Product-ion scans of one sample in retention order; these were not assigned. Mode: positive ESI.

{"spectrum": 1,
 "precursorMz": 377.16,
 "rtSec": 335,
 "peak_list": [[239.1433, 18], [267.1377, 22], [271.1329, 16], [285.1485, 20], [295.1325, 19], [313.1431, 39], [331.1537, 34], [341.1384, 22], [359.1492, 46], [377.1584, 100]]}

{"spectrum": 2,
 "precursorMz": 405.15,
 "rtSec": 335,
 "peak_list": [[281.1537, 14], [323.1641, 18], [341.1383, 17], [341.1752, 23], [359.1479, 15], [359.1882, 14], [369.1731, 18], [387.1368, 22], [387.1858, 23], [405.1522, 100]]}

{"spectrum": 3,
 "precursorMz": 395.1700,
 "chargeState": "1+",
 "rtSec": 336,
 "peak_list": [[243.1383, 39], [271.1329, 45], [285.1479, 68], [303.1587, 43], [313.1426, 77], [331.1544, 98], [349.1657, 54], [359.1489, 88], [377.1597, 100], [395.1714, 90]]}

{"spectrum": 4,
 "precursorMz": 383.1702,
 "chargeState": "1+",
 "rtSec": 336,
 "peak_list": [[187.1120, 39], [255.1379, 51], [259.1326, 38], [273.1485, 71], [301.1429, 78], [319.1542, 100], [329.1382, 51], [337.1656, 39], [347.1493, 95], [365.1603, 68]]}

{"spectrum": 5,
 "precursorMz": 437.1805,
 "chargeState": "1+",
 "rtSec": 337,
 "peak_list": [[267.1378, 24], [309.1481, 26], [313.1423, 25], [327.1588, 28], [355.1541, 40], [373.1655, 44], [401.1545, 37], [401.1986, 23], [419.1704, 41], [437.1809, 100]]}

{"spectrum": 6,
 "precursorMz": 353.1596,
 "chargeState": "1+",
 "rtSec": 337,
 "peak_list": [[187.1116, 28], [229.1226, 41], [243.1380, 53], [261.1477, 30], [271.1329, 55], [289.1432, 79], [307.1538, 37], [317.1382, 100], [335.1487, 79], [353.1577, 52]]}

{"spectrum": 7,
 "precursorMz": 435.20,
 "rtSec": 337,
 "peak_list": [[297.1488, 54], [307.1324, 51], [325.1438, 80], [343.1543, 67], [353.1748, 77], [371.1460, 81], [371.1884, 63], [399.1866, 59], [417.1447, 100], [417.2043, 70]]}

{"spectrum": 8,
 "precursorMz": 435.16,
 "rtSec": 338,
 "peak_list": [[325.1808, 22], [353.1404, 18], [353.1761, 24], [371.1473, 29], [371.1909, 21], [389.1562, 20], [399.1855, 26], [417.1432, 27], [417.2011, 29], [435.1581, 100]]}

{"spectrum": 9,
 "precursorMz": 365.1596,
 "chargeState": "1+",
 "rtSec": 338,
 "peak_list": [[241.1224, 30], [255.1378, 39], [273.1482, 41], [283.1328, 47], [301.1432, 78], [319.1543, 61], [329.1382, 64], [329.1748, 31], [347.1493, 86], [365.1600, 100]]}

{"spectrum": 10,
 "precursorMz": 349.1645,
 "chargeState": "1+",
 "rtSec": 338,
 "peak_list": [[171.1169, 26], [239.1428, 23], [243.1376, 29], [257.1534, 37], [285.1483, 53], [303.1227, 23], [303.1589, 51], [313.1435, 35], [331.1543, 70], [349.1648, 100]]}

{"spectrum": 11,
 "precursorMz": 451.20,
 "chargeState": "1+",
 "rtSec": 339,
 "peak_list": [[145.1009, 41], [341.1752, 46], [369.1705, 68], [387.1839, 69], [397.1650, 39], [415.1787, 46], [433.1440, 40], [433.1949, 57], [447.3480, 79], [451.1974, 100]]}

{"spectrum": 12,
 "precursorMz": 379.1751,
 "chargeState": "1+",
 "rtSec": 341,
 "peak_list": [[255.1377, 31], [269.1533, 40], [287.1635, 32], [297.1481, 50], [315.1587, 80], [333.1700, 37], [343.1548, 58], [361.1273, 29], [361.1650, 79], [379.1746, 100]]}

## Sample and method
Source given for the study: environmental samples
Acquired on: Q Exactive
Material: seawater dissolved organic matter
Latitude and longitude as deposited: 34.85 N, 121.42 W
Extract: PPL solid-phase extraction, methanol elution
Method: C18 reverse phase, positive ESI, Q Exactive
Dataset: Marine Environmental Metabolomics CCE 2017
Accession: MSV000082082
